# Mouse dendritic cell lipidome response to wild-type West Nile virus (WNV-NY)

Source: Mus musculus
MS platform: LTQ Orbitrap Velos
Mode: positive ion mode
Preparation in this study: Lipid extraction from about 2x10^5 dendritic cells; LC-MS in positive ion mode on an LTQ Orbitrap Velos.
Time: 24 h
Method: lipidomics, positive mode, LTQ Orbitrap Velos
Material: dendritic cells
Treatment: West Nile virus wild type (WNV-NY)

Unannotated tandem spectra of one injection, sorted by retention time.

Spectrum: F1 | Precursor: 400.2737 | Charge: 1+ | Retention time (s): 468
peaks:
(382.3334,432)
(368.3452,540)
(355.2165,358)
(337.3307,199)
(323.1841,1000)
(300.1592,938)
(299.2065,322)
(267.1112,119)
(200.1324,117)
(199.0612,269)
END

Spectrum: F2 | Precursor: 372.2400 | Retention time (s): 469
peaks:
(356.1292,1000)
(355.2061,862)
(354.1916,306)
(340.2502,335)
(330.1237,155)
(327.1691,802)
(323.1932,612)
(309.3053,274)
(305.2922,153)
(260.2293,203)
END

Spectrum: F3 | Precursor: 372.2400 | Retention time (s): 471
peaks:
(356.1212,1000)
(355.2103,977)
(354.1397,732)
(340.2826,250)
(336.2791,400)
(327.1837,961)
(323.1994,707)
(315.2558,200)
(309.2482,203)
(260.1495,230)
END

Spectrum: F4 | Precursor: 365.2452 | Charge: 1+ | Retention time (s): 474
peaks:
(365.2436,212)
(334.2378,278)
(318.2427,1000)
(250.1432,96)
(239.1384,333)
(221.1279,62)
(220.1328,44)
(207.1119,41)
(165.1137,72)
END

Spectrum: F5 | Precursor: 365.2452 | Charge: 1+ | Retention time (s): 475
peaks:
(347.3010,46)
(334.2148,954)
(318.2238,1000)
(239.1025,359)
END

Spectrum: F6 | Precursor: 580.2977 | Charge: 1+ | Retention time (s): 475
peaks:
(562.3271,162)
(522.2407,247)
(480.1943,1000)
(451.1679,937)
(433.1555,87)
(395.1065,67)
(387.1974,56)
(128.1083,121)
END

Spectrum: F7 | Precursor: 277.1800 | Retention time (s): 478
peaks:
(260.2888,449)
(259.1445,1000)
(249.1106,289)
(245.1595,227)
(241.1158,224)
(231.1863,485)
(221.0690,530)
(207.1335,127)
(179.1063,159)
(165.0842,532)
END

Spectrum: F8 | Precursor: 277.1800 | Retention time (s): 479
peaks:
(260.2273,494)
(259.1836,1000)
(249.2440,216)
(245.0956,213)
(242.1905,135)
(241.2079,270)
(231.1815,427)
(221.1429,485)
(179.1831,132)
(165.0878,609)
END

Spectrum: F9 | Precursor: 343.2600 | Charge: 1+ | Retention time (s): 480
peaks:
(325.2482,1000)
(294.1955,856)
(290.3203,195)
(271.2022,416)
(243.1307,161)
(211.0231,124)
(194.0972,183)
(186.1366,174)
(181.0876,963)
(164.0996,124)
END

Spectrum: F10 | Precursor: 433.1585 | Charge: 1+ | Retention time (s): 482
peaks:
(388.1916,128)
(377.0559,1000)
(335.2141,78)
(320.9685,447)
(279.0691,375)
(244.9633,143)
(222.9868,117)
(215.1035,84)
END

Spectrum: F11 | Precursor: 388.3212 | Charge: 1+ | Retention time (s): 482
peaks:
(332.1364,1000)
(331.1329,247)
(276.0732,62)
(275.0692,45)
(261.2226,53)
(232.0825,56)
(231.0789,43)
(176.0200,47)
(175.0168,103)
END

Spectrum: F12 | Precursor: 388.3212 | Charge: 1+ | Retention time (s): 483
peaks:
(371.2774,101)
(343.2040,1000)
(341.7601,53)
(332.1302,575)
(331.1425,167)
(325.2224,55)
(296.1922,365)
(294.2009,45)
(278.2084,549)
END

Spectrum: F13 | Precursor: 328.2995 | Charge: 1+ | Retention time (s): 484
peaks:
(299.2245,161)
(289.8775,132)
(278.9379,153)
(275.7694,148)
(238.8921,153)
(231.7392,142)
(213.9454,144)
(188.0755,149)
(147.1808,147)
(98.9850,1000)
END

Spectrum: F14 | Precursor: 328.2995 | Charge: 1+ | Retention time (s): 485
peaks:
(311.2002,376)
(310.2893,308)
(306.1771,64)
(296.2595,63)
(283.2221,246)
(253.0610,1000)
(252.0576,132)
(250.9802,460)
(176.9681,66)
(175.0071,206)
END

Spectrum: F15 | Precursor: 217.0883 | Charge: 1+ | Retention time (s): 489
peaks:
(199.2131,621)
(189.0538,1000)
(185.2257,112)
(176.0288,114)
(175.1481,322)
(173.1323,442)
(161.1744,482)
(147.1205,715)
(135.1254,181)
(133.1340,147)
END

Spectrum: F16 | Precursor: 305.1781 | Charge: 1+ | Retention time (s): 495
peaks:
(288.2034,229)
(287.1340,1000)
(277.1931,144)
(273.1425,210)
(269.2451,91)
(259.2058,157)
(249.1487,257)
(245.1227,289)
(151.1582,387)
(133.0493,105)
END

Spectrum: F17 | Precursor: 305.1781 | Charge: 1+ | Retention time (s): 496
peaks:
(288.2402,438)
(287.1556,1000)
(277.1574,170)
(273.1718,107)
(259.1758,233)
(249.1111,388)
(245.2242,281)
(223.0951,105)
(199.1676,119)
(151.1056,310)
END

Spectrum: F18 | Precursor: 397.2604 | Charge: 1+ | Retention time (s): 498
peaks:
(380.1785,152)
(379.2747,1000)
(365.1992,159)
(361.3301,174)
(353.1268,175)
(352.2672,146)
(337.1439,151)
(325.3048,539)
(223.0526,116)
(181.1538,94)
END

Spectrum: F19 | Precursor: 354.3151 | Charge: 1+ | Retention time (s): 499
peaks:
(329.8135,52)
(285.0119,347)
(269.2762,72)
(263.1707,63)
(235.9224,57)
(127.9432,50)
(119.1027,51)
(113.1481,52)
(103.0762,1000)
END

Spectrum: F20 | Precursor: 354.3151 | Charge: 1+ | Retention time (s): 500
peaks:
(337.2335,664)
(336.1339,190)
(322.3170,66)
(313.0630,61)
(309.1924,1000)
(291.2504,109)
(267.1081,131)
(253.2150,58)
(175.1006,353)
(103.0346,851)
END

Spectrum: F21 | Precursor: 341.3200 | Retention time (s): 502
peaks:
(323.2085,709)
(309.2285,67)
(305.2750,49)
(295.1038,57)
(285.2307,114)
(278.3014,76)
(269.1679,1000)
(267.0949,172)
(253.1683,54)
(197.1542,70)
END

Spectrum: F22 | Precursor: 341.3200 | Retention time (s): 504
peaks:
(341.3150,84)
(323.3008,805)
(309.2105,76)
(285.1199,142)
(278.2701,93)
(269.1833,1000)
(267.1991,131)
(253.1183,68)
(197.2329,62)
END

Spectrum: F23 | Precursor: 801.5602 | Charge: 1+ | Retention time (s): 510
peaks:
(784.6205,178)
(783.9504,119)
(728.1813,90)
(219.1299,1000)
END

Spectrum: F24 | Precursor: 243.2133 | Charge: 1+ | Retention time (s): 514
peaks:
(226.2528,249)
(225.1550,581)
(201.1421,425)
(187.1328,778)
(173.1114,1000)
(171.1423,234)
(161.1628,540)
(159.1053,458)
(145.0924,221)
(121.1308,263)
END

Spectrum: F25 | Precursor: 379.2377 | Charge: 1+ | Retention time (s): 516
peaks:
(362.2438,317)
(361.1958,71)
(347.1764,152)
(344.2331,1000)
(316.2385,71)
(298.2271,206)
(291.2423,61)
(286.1911,101)
(236.1284,63)
(121.1033,60)
END

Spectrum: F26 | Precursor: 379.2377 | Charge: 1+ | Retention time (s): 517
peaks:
(362.1755,806)
(361.1767,570)
(347.2231,185)
(344.1849,842)
(343.1903,107)
(337.2144,114)
(319.2239,81)
(306.0035,1000)
(219.1140,726)
(163.0285,316)
END

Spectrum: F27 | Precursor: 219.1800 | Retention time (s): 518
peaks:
(216.1389,75)
(203.1190,125)
(201.1224,864)
(191.2232,276)
(177.1538,246)
(163.2022,167)
(149.1687,98)
(145.1863,186)
(140.9999,1000)
(135.0789,88)
END

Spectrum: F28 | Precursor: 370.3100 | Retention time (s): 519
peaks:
(338.1411,829)
(332.2205,89)
(328.0843,65)
(306.1145,127)
(268.9513,47)
(268.0625,1000)
(195.0377,586)
(116.9690,154)
END

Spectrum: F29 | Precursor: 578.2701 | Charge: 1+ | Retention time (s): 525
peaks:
(561.3308,135)
(560.2578,1000)
(522.1946,239)
(520.2993,244)
(369.2679,135)
(128.0010,72)
END

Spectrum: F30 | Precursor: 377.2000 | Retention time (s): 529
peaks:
(377.1966,1000)
(359.1857,130)
(345.1701,192)
(321.0312,30)
(301.1806,12)
(285.1476,13)
END

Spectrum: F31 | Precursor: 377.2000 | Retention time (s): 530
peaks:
(360.2806,93)
(359.1936,793)
(346.1888,54)
(345.1838,1000)
(321.1261,150)
(301.2078,43)
END

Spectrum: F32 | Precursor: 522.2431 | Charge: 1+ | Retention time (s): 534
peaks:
(505.3488,104)
(504.5802,96)
(493.2718,122)
(490.3009,69)
(480.2147,1000)
(451.0262,61)
(369.2569,56)
(304.2535,85)
(303.1345,330)
END

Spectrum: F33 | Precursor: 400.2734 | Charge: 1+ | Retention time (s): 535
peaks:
(383.2693,259)
(382.2649,558)
(368.2348,682)
(355.2039,270)
(337.2473,209)
(323.1227,963)
(300.1196,1000)
(299.1290,443)
(267.1288,201)
(214.1587,211)
END

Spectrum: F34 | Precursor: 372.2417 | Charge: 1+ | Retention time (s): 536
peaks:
(356.1886,726)
(355.1993,1000)
(354.1986,703)
(340.1654,168)
(336.3635,160)
(327.2029,675)
(323.2284,309)
(309.2003,358)
(271.0977,210)
(260.1535,178)
END

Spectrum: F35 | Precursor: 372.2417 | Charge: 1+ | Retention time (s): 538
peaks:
(356.1187,896)
(355.1566,808)
(354.1343,981)
(340.2255,180)
(327.0697,1000)
(323.2209,621)
(312.2651,281)
(309.2527,405)
(283.8257,203)
(271.0767,368)
END

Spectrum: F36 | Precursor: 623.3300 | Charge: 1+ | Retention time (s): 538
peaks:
(623.3227,320)
(417.1621,884)
(387.1517,238)
(361.0990,432)
(353.1904,279)
(323.1796,122)
(215.0846,138)
(165.0323,161)
(147.0217,157)
(117.0109,1000)
END

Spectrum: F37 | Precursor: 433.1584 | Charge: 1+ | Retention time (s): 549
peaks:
(388.2652,54)
(377.0540,1000)
(335.1818,66)
(322.8875,56)
(321.0089,431)
(279.0752,316)
(244.9758,154)
(222.9877,128)
(215.1573,119)
END

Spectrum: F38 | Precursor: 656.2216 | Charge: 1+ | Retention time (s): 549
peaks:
(630.2650,49)
(611.1614,1000)
(555.3045,149)
(555.0981,565)
(499.2433,196)
(451.0160,46)
(423.0055,90)
(254.8434,49)
(241.2353,49)
(237.0819,48)
END

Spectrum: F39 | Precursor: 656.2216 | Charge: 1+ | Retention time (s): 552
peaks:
(639.4178,71)
(638.5292,91)
(637.3243,45)
(611.2502,1000)
(599.4353,115)
(596.1219,55)
(497.3110,52)
END

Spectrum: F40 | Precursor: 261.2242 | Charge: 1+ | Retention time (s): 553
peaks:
(243.1659,1000)
(233.1618,57)
(177.0760,55)
(173.1340,66)
(163.0789,161)
(161.0420,70)
(149.0893,136)
(147.1517,56)
(135.0384,94)
(121.1320,63)
END

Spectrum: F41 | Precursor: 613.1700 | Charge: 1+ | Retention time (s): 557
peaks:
(613.1680,1000)
(557.1049,498)
(556.1023,103)
(501.0418,33)
(425.0087,341)
(424.0071,193)
(423.0036,134)
(163.0159,21)
(148.1208,23)
(147.1180,56)
END

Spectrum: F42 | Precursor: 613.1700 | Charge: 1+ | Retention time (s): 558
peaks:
(557.1396,1000)
(556.2114,630)
(555.2584,102)
END

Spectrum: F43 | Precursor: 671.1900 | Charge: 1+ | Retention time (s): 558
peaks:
(612.1663,47)
(611.1616,983)
(555.0990,1000)
(525.0880,65)
(499.0346,128)
(423.0035,688)
(392.9925,42)
(239.0483,54)
(163.0167,58)
(147.1179,75)
END

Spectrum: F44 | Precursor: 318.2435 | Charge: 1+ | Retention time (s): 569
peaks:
(301.1888,956)
(300.3028,1000)
(283.2138,186)
(276.1819,83)
(273.2834,210)
(272.0751,284)
(255.2592,200)
(206.1413,153)
(194.1487,142)
(183.1417,102)
END

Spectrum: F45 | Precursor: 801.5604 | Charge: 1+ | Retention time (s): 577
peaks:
(784.7235,192)
(783.9561,139)
(728.4331,129)
(219.1128,1000)
(203.1977,90)
END

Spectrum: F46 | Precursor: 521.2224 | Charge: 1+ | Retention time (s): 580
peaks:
(512.3369,97)
(504.3285,247)
(503.4374,208)
(489.0132,121)
(476.4278,123)
(467.2119,163)
(465.1858,1000)
(463.4554,270)
(449.3399,486)
(369.2986,114)
END

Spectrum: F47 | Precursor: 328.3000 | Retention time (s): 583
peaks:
(272.1494,380)
(271.1472,188)
(252.1127,1000)
(251.1092,231)
(240.1214,693)
(239.1192,439)
(202.1458,813)
(185.1188,291)
(127.1127,194)
(98.9852,664)
END

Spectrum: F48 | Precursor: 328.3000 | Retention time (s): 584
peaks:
(311.2821,467)
(310.1550,523)
(296.0133,991)
(292.3155,263)
(283.2157,582)
(272.0928,402)
(253.0620,1000)
(252.1223,271)
(250.9771,512)
(202.0654,312)
END

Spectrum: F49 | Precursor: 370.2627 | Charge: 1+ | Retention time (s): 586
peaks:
(353.1113,457)
(328.0821,49)
(325.2037,179)
(293.1770,681)
(269.1405,285)
(237.1139,1000)
(209.1178,82)
END

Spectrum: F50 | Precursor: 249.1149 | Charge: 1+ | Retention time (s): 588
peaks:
(231.2889,582)
(221.2540,143)
(217.0593,1000)
(203.1915,57)
(193.1198,267)
(179.1294,43)
(177.1396,53)
(175.1836,60)
(165.0322,45)
END

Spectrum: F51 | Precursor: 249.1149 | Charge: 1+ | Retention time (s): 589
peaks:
(232.0607,45)
(231.1537,563)
(221.1355,75)
(217.0852,1000)
(207.2429,70)
(203.0129,99)
(193.0039,128)
(189.2033,72)
(177.1959,43)
(163.1588,70)
END

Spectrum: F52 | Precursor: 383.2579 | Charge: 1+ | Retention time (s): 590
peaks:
(365.2385,1000)
(351.1902,389)
(337.3253,149)
(327.1643,345)
(325.4010,146)
(323.1821,280)
(296.2873,322)
(293.2237,135)
(278.3322,830)
(257.1928,123)
END

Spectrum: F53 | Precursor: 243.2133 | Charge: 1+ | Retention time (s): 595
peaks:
(215.1237,402)
(201.1377,405)
(187.1059,818)
(175.1573,194)
(173.0820,1000)
(161.1425,423)
(159.0798,491)
(147.0618,387)
(145.0528,357)
(131.0167,316)
END

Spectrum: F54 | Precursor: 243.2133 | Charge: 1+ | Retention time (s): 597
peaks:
(215.1515,365)
(201.1400,415)
(187.1430,826)
(173.1043,1000)
(161.1223,384)
(159.1017,552)
(147.0859,265)
(145.0681,399)
(135.0838,164)
(131.0766,281)
END

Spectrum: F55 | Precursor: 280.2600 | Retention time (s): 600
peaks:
(280.2560,1000)
(263.2297,208)
(245.2184,72)
(233.0751,15)
(210.1560,15)
(187.1293,15)
(174.8479,17)
(150.1374,17)
(132.1571,16)
(120.9492,16)
END

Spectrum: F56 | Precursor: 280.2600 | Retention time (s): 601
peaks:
(263.1827,1000)
(262.1791,161)
(245.1685,356)
(244.2218,56)
(243.1533,41)
END

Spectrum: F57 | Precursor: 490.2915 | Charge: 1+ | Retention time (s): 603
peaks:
(473.2585,859)
(472.4294,1000)
(459.1439,119)
(455.3620,284)
(446.2194,146)
(445.2824,447)
(430.1352,184)
(427.3490,288)
(413.2783,181)
(194.9981,884)
END

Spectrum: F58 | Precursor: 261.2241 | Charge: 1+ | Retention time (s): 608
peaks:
(243.1871,1000)
(233.2302,50)
(187.1489,56)
(177.1295,89)
(173.1423,75)
(163.0930,180)
(161.1394,70)
(149.0902,145)
(147.1689,63)
(135.0526,101)
END

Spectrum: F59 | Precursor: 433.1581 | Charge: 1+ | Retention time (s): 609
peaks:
(377.1070,1000)
(335.2768,75)
(320.9928,406)
(279.0898,278)
(244.9803,144)
(222.9816,90)
(215.1081,93)
END

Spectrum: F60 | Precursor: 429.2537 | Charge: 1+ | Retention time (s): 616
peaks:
(359.0312,334)
(341.0201,117)
(219.1397,1000)
(208.9550,144)
(149.0463,88)
(98.9851,443)
END

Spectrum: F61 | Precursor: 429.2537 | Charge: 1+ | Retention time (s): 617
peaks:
(412.3063,73)
(411.2728,217)
(397.3040,69)
(341.0072,709)
(319.9060,55)
(319.0002,567)
(219.1181,1000)
(208.9944,88)
END

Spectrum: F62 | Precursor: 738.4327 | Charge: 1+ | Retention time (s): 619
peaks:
(721.5775,238)
(720.3677,416)
(707.6240,125)
(681.5588,225)
(577.0945,145)
(468.4230,102)
(461.2983,1000)
(421.3217,105)
(278.2504,809)
(261.1508,226)
END

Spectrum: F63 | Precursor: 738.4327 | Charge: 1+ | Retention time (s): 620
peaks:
(721.3331,428)
(720.4933,300)
(675.6389,186)
(636.0754,156)
(632.2860,133)
(602.5089,176)
(461.2670,1000)
(278.3002,911)
(261.2042,122)
(243.2115,198)
END

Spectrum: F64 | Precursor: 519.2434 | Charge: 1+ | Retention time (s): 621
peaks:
(510.6763,329)
(502.3519,1000)
(501.4504,895)
(489.2058,326)
(466.3722,245)
(463.2043,281)
(459.2570,293)
(456.4021,155)
(449.1806,896)
(393.0780,319)
END

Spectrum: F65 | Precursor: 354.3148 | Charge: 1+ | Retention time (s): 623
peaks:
(337.2121,479)
(336.2959,349)
(309.0610,1000)
(296.3477,83)
(291.1411,243)
(285.1201,71)
(269.0327,70)
(266.9241,346)
(208.9955,91)
(175.0526,527)
END

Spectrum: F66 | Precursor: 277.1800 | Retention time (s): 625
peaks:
(277.1820,1000)
(221.1190,996)
(193.1238,54)
(165.0560,198)
END

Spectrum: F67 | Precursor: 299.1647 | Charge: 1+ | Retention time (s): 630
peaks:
(282.2687,170)
(281.1966,1000)
(280.2773,110)
(271.1860,325)
(267.2412,84)
(263.2812,94)
(253.2063,248)
(243.0652,671)
(227.0912,222)
(185.1164,242)
END

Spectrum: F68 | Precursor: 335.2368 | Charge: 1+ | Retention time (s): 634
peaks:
(318.2451,491)
(317.2623,1000)
(317.2039,53)
(295.1477,98)
(279.1172,151)
(271.2073,145)
(243.1753,207)
(241.0644,608)
(149.0243,75)
(128.8270,55)
END

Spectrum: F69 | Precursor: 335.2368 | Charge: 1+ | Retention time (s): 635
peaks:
(318.2548,369)
(317.2337,1000)
(307.2779,148)
(303.2303,242)
(289.1987,224)
(279.2256,533)
(271.1862,171)
(243.1764,357)
(223.0352,325)
(205.0719,222)
END

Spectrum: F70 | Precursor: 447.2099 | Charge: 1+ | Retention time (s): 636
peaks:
(391.7624,45)
(391.1410,1000)
(353.2369,667)
END

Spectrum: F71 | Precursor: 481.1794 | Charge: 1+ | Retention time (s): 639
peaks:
(451.8612,42)
(451.1846,1000)
(425.1568,645)
(395.1299,247)
END

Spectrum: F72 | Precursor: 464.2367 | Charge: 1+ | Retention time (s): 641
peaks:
(435.1730,575)
(417.1625,303)
(408.1074,229)
(393.0891,87)
(379.1095,137)
(258.0318,92)
(229.0043,1000)
(194.0591,138)
(183.0429,402)
(165.0326,142)
END

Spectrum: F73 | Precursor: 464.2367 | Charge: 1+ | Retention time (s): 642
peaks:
(447.2834,238)
(446.4401,96)
(435.1223,1000)
(433.1096,216)
(419.2572,80)
(409.1548,137)
(408.1033,468)
(407.1574,210)
(257.9855,226)
(228.9861,86)
END

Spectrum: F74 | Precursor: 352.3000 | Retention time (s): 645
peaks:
(335.3139,396)
(334.3072,301)
(317.3430,101)
(307.3754,118)
(295.2554,69)
(294.2366,906)
(289.3301,67)
(268.1781,48)
(223.2588,48)
(165.0705,1000)
END

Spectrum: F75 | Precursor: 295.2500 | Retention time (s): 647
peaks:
(278.1891,692)
(277.2143,1000)
(276.2196,211)
(260.1927,519)
(259.2089,252)
(242.1904,128)
(241.1489,53)
(197.1357,173)
(196.1368,112)
(180.1089,46)
END

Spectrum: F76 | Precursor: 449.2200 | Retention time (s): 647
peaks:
(449.2158,955)
(393.1523,218)
(392.1501,441)
(391.1463,92)
(355.1964,505)
(354.1939,1000)
(353.1905,164)
(298.1309,187)
(166.0358,121)
(165.0325,309)
END

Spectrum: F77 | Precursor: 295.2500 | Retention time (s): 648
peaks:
(278.1667,714)
(277.1950,1000)
(276.2002,190)
(260.1700,576)
(259.1734,228)
(242.1833,123)
(241.1671,52)
(239.0544,52)
(197.1920,146)
(196.2047,119)
END

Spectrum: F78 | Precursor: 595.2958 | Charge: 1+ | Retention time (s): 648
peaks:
(568.7764,43)
(539.2318,67)
(502.1084,170)
(481.1780,1000)
(451.1660,254)
(425.1148,134)
(395.1062,115)
(311.3165,85)
(310.3097,60)
(108.0451,130)
END

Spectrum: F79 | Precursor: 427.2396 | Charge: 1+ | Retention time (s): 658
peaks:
(410.2084,227)
(409.3880,1000)
(397.1529,175)
(395.2697,240)
(381.2684,222)
(367.1931,179)
(355.1791,862)
(353.0045,212)
(337.2357,255)
(265.3197,148)
END

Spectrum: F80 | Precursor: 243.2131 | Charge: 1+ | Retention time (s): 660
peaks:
(215.2241,375)
(211.1525,262)
(201.1773,500)
(187.1097,938)
(173.1063,1000)
(161.1272,486)
(159.0709,477)
(147.0972,322)
(145.0563,455)
(130.9673,355)
END

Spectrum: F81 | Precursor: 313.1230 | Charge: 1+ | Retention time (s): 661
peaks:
(257.0390,1000)
(227.0028,76)
(174.9698,241)
(83.0287,540)
END

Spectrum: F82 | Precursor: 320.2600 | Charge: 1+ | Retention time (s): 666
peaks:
(303.2458,1000)
(302.2809,214)
(288.2317,45)
(278.3224,60)
END

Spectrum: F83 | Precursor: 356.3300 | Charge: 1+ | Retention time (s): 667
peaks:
(339.2365,490)
(338.2839,309)
(324.1736,78)
(311.3189,224)
(307.1275,1000)
(270.1335,111)
(269.1294,114)
(268.2198,91)
(267.1880,92)
(256.1846,99)
END

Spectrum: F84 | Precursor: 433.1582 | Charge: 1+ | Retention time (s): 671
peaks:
(377.0581,1000)
(335.1399,75)
(320.9733,409)
(279.0788,334)
(244.9373,160)
(222.9848,120)
(215.0689,92)
END

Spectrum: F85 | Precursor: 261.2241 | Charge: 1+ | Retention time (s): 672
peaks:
(243.1797,1000)
(233.1869,53)
(187.1522,56)
(177.1535,105)
(163.1065,172)
(161.0745,80)
(149.0829,123)
(147.0940,55)
(135.0262,89)
(121.0560,50)
END

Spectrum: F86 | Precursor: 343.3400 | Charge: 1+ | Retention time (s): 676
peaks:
(325.2163,493)
(313.0059,1000)
(287.0253,559)
(273.7680,287)
(246.8875,307)
(240.2299,404)
(197.2436,284)
(152.0798,286)
(139.1124,350)
(109.9649,282)
END

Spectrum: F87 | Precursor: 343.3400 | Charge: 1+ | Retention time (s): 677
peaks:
(326.2335,378)
(325.1956,822)
(315.2976,147)
(313.1185,365)
(307.2266,182)
(301.2932,234)
(298.2226,569)
(280.2670,1000)
(271.1661,243)
(243.1696,461)
END

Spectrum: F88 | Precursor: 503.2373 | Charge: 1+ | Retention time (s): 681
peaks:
(503.2362,136)
(486.3455,70)
(447.1990,334)
(372.1800,49)
(371.1522,1000)
(353.1583,993)
(315.0924,565)
END

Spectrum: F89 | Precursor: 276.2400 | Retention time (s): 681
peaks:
(259.1688,1000)
(258.1931,129)
(241.1501,173)
(175.1744,65)
(161.1451,73)
END

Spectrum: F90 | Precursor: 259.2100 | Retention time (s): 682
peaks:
(241.9079,96)
(241.1775,1000)
(231.1760,239)
(203.1306,41)
(189.1968,94)
(175.1242,390)
(171.1937,75)
(161.1882,105)
(159.1173,54)
(145.0700,62)
END

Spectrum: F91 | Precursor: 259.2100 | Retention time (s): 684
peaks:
(241.1777,1000)
(231.1664,235)
(189.0746,67)
(185.1083,46)
(175.1195,372)
(171.0966,67)
(161.1884,83)
(159.1118,62)
(145.1143,49)
END

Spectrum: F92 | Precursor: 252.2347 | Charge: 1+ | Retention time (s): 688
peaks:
(235.2363,608)
(234.2931,546)
(220.0967,69)
(217.2692,501)
(216.1839,141)
(210.8868,70)
(210.0911,63)
(196.1024,1000)
(173.1360,67)
(149.0908,57)
END

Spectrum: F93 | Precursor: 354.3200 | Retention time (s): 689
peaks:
(165.0323,88)
(163.1337,40)
(103.0762,1000)
(101.0977,41)
END

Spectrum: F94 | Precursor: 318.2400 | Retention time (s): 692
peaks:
(309.9660,129)
(301.1631,995)
(300.2912,1000)
(286.2144,150)
(282.1458,90)
(273.3222,106)
(272.1771,149)
(254.1745,96)
(209.0164,96)
(194.1629,495)
END

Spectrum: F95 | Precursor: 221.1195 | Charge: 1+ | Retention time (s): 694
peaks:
(203.1698,1000)
(193.1419,211)
(185.1018,52)
(179.1018,260)
(175.1968,149)
(164.9649,823)
(161.1205,71)
(153.0930,54)
(137.0925,98)
(121.0258,98)
END

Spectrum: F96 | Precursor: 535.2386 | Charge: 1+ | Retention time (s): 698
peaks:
(527.5862,147)
(519.3379,386)
(518.3042,174)
(517.4150,413)
(503.1536,334)
(491.3703,185)
(490.4014,162)
(479.3028,406)
(467.1643,1000)
(434.2233,196)
END

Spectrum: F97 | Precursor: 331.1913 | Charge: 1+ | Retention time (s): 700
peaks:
(314.2687,126)
(313.2603,465)
(285.2099,83)
(275.1644,1000)
(274.0927,145)
(271.2603,83)
(255.0504,212)
(252.9658,393)
(244.1411,271)
(174.9841,91)
END

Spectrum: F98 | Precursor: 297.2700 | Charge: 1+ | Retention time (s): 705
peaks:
(280.1852,798)
(279.1916,404)
(262.1822,92)
(243.1292,90)
(225.1275,1000)
(207.1078,48)
END

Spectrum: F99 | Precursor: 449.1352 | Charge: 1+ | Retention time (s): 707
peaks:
(393.0815,1000)
(369.1673,213)
(336.9807,268)
(335.2049,91)
(313.0496,94)
(256.9989,79)
(242.9411,86)
(238.9373,75)
(196.9469,230)
(99.0094,161)
END

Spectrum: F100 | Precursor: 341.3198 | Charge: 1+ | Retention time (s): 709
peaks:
(324.1764,219)
(323.1464,345)
(296.2541,223)
(294.2027,111)
(293.2664,390)
(278.2229,1000)
(252.1988,82)
(223.0567,65)
(196.0485,438)
(182.1540,59)
END
